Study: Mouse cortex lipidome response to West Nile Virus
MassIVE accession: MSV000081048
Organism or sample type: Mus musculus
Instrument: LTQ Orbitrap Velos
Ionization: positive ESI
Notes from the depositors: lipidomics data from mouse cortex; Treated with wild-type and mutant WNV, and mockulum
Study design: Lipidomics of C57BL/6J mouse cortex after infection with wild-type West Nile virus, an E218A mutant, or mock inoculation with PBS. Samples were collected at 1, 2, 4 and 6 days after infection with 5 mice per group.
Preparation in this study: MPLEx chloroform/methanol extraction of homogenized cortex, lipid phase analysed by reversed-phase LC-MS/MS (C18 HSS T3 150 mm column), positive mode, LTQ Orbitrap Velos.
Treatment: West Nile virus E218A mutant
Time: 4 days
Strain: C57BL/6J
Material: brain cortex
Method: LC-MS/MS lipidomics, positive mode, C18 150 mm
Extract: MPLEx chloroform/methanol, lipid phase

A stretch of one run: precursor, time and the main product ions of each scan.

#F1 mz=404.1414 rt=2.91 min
strong (>30%): 387.2596 386.2668 359.2802 297.1328
medium (5-30%): 376.1397 370.2941 361.2078 360.4068 348.2881 344.0453 341.1441 338.7944 325.2090 323.0878 299.3622 291.3235 288.2440 286.1164 270.2316 268.0192 262.0176 233.1173 231.1719 190.0343 181.1936 168.0733 157.0278 132.0045

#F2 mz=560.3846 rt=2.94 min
strong (>30%): 543.2952
medium (5-30%): 542.2017 515.2581 497.4504 407.4341 292.0798 291.0510
weak (<5%): 552.2097 551.3206 528.3369 525.3804 504.1768 487.3769 479.3626 462.1205 428.3240 420.4864 417.3602 408.2640

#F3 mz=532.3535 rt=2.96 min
strong (>30%): 431.2334 375.1710
medium (5-30%): 532.3538 487.2960
weak (<5%): 319.1084

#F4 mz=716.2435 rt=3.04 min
strong (>30%): 707.6788 699.6660 698.2327 517.6044 505.3571 386.6747 268.0804
medium (5-30%): 706.8351 684.1365 681.2889 672.3680 671.6473 652.3317 622.1816 618.6273 610.2501 601.5005 563.3889 561.3656 549.6250 546.5786 544.5220 448.1498 447.3851 404.4550 367.3051 321.1243 313.1701

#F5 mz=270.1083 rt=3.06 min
strong (>30%): 270.1088 137.0650 136.0616
medium (5-30%): 138.0678 138.0631

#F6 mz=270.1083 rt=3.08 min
strong (>30%): 136.9944 136.0190
medium (5-30%): 138.0300
weak (<5%): 253.2128 252.1898 210.1023

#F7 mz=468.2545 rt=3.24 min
strong (>30%): 200.1439
medium (5-30%): 468.2526 281.1075 175.0379 133.0854
weak (<5%): 450.3445 378.1767 373.8733 278.9771

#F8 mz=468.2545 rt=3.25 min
strong (>30%): 450.3066 436.2610 200.1078
medium (5-30%): 459.9340 459.3208 451.3501 433.2637 423.3118 410.8596 407.2879 405.1816 380.1593 351.3788 337.2722 336.2062 281.2450 275.1479 274.1322 221.1690 201.2247
weak (<5%): 338.2571 308.3249 303.1334 298.2399 296.2732 280.3462 208.9773 207.1169

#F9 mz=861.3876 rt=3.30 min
strong (>30%): 843.4366 801.2919 797.3214 779.0941 774.3239 763.4681 729.1787 713.0444 676.5978
medium (5-30%): 829.6100 802.3047 798.8802 760.8436 697.2346 696.4708 692.5149 675.5531 674.8068 669.4097 654.7689 648.6382 631.0362 617.2999 594.2979 587.1594 489.2009 433.0992 207.9370

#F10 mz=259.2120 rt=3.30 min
strong (>30%): 229.0935 228.0864 227.0887 189.0319 177.0446 176.0402 134.0184 105.1101 104.1069 94.9294
medium (5-30%): 238.0054 228.9924 227.1304 213.0649 177.0306 174.1522 135.0219 91.8798

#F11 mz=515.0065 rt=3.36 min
strong (>30%): 268.9984 186.9949 104.9922
medium (5-30%): 508.8571 487.7194 305.0362 284.9716 202.9669 185.8465 144.9267 131.8322

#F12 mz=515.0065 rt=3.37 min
strong (>30%): 471.1055 433.0092
medium (5-30%): 498.2645 497.4277 496.5217 483.1644 457.0203 455.3221 452.9920 441.2219 427.2613 383.1183 350.8695 343.0399 325.3109 268.9694
weak (<5%): 492.7964 453.9065 452.1746 448.9269 413.2310 398.6753 397.3083 367.0272 349.3022 267.1584 235.1638 209.0245

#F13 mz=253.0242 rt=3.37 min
strong (>30%): 104.9921
medium (5-30%): 171.0211 146.9245
weak (<5%): 161.1162

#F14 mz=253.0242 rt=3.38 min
strong (>30%): 235.1414 170.9111
medium (5-30%): 236.1761 217.1260 211.1097 207.2103 197.2138 195.0258 194.0595 192.9603 191.0546 186.9437 176.9947 174.9104 161.0051 151.1508 137.0606 105.0465 99.1135
weak (<5%): 221.0065 209.1414 169.0870 165.9546 148.1090 146.9803 133.0500 121.0418 108.9160

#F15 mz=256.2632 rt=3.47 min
strong (>30%): 239.0611 238.1801
medium (5-30%): 239.9944 221.1133 220.1755 214.1955 211.1400 210.0989 205.9205 198.1864 193.0799 174.0902 170.0801 144.1218 140.9720 138.0888 136.1422 88.1162
weak (<5%): 224.2472 212.8780 212.1581 195.1258 182.9505 180.0253 163.1042 125.0363 109.0902 102.0709

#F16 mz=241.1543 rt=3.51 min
strong (>30%): 223.1898
medium (5-30%): 224.1151 209.9006 205.1909 196.1461 195.1652 181.0708 168.1907 157.0126 109.1223 81.0441
weak (<5%): 221.1112 213.0857 187.1145 184.9184 177.0409 167.1014 155.0333 141.1513 138.1543 135.0632 129.1035 125.1381 123.1123 111.0593 97.1048

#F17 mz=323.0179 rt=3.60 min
strong (>30%): 305.1666 210.9959
medium (5-30%): 267.1808 265.0286 252.2518 251.1935 249.0219 248.1234 238.9962 224.8754 213.1461 209.0125 207.1491 193.1827 191.0473 180.9736 164.8936
weak (<5%): 287.1863 279.2542 263.1171 258.1717 256.8833 253.3071 247.2922 226.9319 188.1325 175.0068 85.0992

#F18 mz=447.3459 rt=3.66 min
strong (>30%): 431.0308 307.2111 289.0283 141.1360
medium (5-30%): 430.0538 428.9969
weak (<5%): 427.0528 403.0880 386.9974 334.9975 314.9964 312.1147 303.1022 149.0165 118.9386

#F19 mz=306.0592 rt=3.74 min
strong (>30%): 174.0383
medium (5-30%): 288.0696
weak (<5%): 289.1772 289.0742 262.1360

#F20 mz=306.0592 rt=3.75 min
strong (>30%): 288.0183
medium (5-30%): 289.2108 262.1495 261.1279 246.1442 174.0082
weak (<5%): 287.0817 271.0110 260.3149 250.1819 247.9820 214.0420 174.9068 169.0955 159.0612

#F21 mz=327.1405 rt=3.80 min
strong (>30%): 309.1193 250.9650 221.1215 177.0347 133.0060
medium (5-30%): 310.1675 299.0644 295.1589 292.3274 283.1735 282.1472 269.1579 265.1794 253.2837 239.1502 195.0509 174.9624 89.0796
weak (<5%): 318.2462 294.3143 268.3140 267.1981 264.2793 246.0656 236.2104 220.1146 213.0041 173.1953

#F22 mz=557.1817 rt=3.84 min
strong (>30%): 291.0081
medium (5-30%): 541.3203 540.2928 290.1315
weak (<5%): 549.4397 539.4636 522.2583 513.5120 495.3792 472.9026 423.3311 371.9528 268.0781

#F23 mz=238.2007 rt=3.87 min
strong (>30%): 220.0882 207.0567 179.0618 125.0151
medium (5-30%): 221.1650 220.1323 152.0256 128.1069
weak (<5%): 221.1245 221.1123 209.8732 206.1140 193.1443 163.0311 151.8123 149.1568 122.0265 117.0911

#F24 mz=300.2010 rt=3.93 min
strong (>30%): 283.2012 282.1419
medium (5-30%): 268.2439 255.1649 241.1762 237.1242 219.0686
weak (<5%): 291.1345 265.2518 264.1618 260.1001 257.1372 250.1622 218.1881 200.2233 188.1901 171.0465 154.0922 136.0808 128.9601

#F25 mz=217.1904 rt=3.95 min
strong (>30%): 172.0711
medium (5-30%): 200.1933 199.1600 173.0592 155.1079
weak (<5%): 183.2206 157.2041 130.0643 117.9378 111.1097

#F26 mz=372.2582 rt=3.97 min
strong (>30%): 327.1538
medium (5-30%): 356.1945 355.2151 354.1811 309.2048 260.1502 259.1807 146.9607 128.9529
weak (<5%): 340.1254 337.2513 314.2018 312.1599 291.1359 242.1572 241.1310 201.0553 147.9223 136.1406 130.0061

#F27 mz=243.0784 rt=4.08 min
strong (>30%): 226.0320 225.0053
medium (5-30%): 223.9507 208.0213 198.0224
weak (<5%): 222.9786 197.0078 180.1178

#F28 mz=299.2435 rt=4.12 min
strong (>30%): 282.2086 281.2231 241.2594 199.0780
medium (5-30%): 271.1815 267.2202 264.1307 263.2544 257.1652 255.2504 253.2403 249.9053 243.1837 238.9611 235.1648 229.1936 218.1065 214.9882 213.1640 187.1690 185.0750 149.0327 128.9741
weak (<5%): 236.0765 230.0756 176.9569 172.1258 121.0876

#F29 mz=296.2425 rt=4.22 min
strong (>30%): 251.1596
medium (5-30%): 279.2144 278.1912
weak (<5%): 264.1619 251.7939 233.2545

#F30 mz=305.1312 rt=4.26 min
strong (>30%): 288.0801 287.2092 273.0471 259.2557 244.9439
medium (5-30%): 302.9402 269.1346 263.2547 261.0763 260.1119 254.9792 249.1862 247.2504 242.0748 235.0631 230.0278 227.1124 223.0980 221.0862 217.0700 199.1111 190.9423 164.9846 159.0736 122.9639 109.0135
weak (<5%): 243.0125 182.9967
